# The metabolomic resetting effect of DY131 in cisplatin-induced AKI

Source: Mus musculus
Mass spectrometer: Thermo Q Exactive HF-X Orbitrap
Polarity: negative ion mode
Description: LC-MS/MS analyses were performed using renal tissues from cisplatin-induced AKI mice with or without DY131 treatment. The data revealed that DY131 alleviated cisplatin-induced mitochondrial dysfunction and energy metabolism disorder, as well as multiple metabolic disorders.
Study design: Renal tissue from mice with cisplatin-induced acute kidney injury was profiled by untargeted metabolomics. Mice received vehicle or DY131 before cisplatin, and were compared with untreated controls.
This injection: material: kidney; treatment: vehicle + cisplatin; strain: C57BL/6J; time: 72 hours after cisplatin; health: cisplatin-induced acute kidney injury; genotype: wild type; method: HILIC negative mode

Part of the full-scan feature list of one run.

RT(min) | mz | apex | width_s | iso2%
8.61 | 134.893 | 2.2e4 | 16 | -
8.61 | 295.227 | 1.1e4 | 9 | -
8.62 | 233.154 | 2.4e4 | 95 | -
8.64 | 158.909 | 3.0e4 | 10 | -
8.64 | 238.035 | 2.2e4 | 4 | -
8.65 | 143.070 | 6.2e4 | 161 | -
8.67 | 196.894 | 1.5e5 | 33 | -
8.67 | 432.968 | 2.2e4 | 4 | -
8.67 | 164.070 | 1.8e4 | 10 | -
8.69 | 102.018 | 3.6e4 | 52 | -
8.69 | 146.024 | 2.9e4 | 12 | -
8.69 | 160.910 | 2.1e4 | 6 | -
8.70 | 334.880 | 3.1e4 | 38 | -
8.70 | 308.855 | 1.2e4 | 9 | -
8.72 | 186.964 | 8.5e4 | 44 | -
8.72 | 429.018 | 6.8e4 | 6 | -
8.72 | 239.077 | 2.5e4 | 17 | -
8.72 | 218.006 | 2.4e4 | 95 | -
8.72 | 197.894 | 2.2e4 | 16 | -
8.73 | 254.913 | 1.2e5 | 54 | -
8.73 | 274.872 | 3.9e4 | 25 | -
8.73 | 173.081 | 2.7e4 | 38 | -
8.77 | 86.023 | 1.6e4 | 10 | -
8.78 | 270.938 | 4.2e4 | 44 | -
8.80 | 209.975 | 2.0e4 | 10 | -
8.80 | 296.869 | 1.3e4 | 17 | -
8.81 | 430.002 | 1.6e5 | 3 | -
8.81 | 228.920 | 1.2e5 | 48 | -
8.81 | 85.028 | 4.7e4 | 9 | -
8.81 | 211.081 | 1.3e4 | 6 | -
8.83 | 210.972 | 5.5e4 | 40 | -
8.83 | 314.880 | 4.7e4 | 35 | -
8.83 | 289.949 | 3.4e4 | 47 | -
8.83 | 153.029 | 1.5e4 | 5 | -
8.86 | 374.846 | 1.2e4 | 11 | -
8.88 | 330.996 | 5.0e4 | 48 | -
8.88 | 145.049 | 3.4e4 | 17 | -
8.88 | 209.030 | 3.0e4 | 29 | -
8.88 | 336.887 | 2.5e4 | 38 | -
8.88 | 290.946 | 2.0e4 | 11 | -
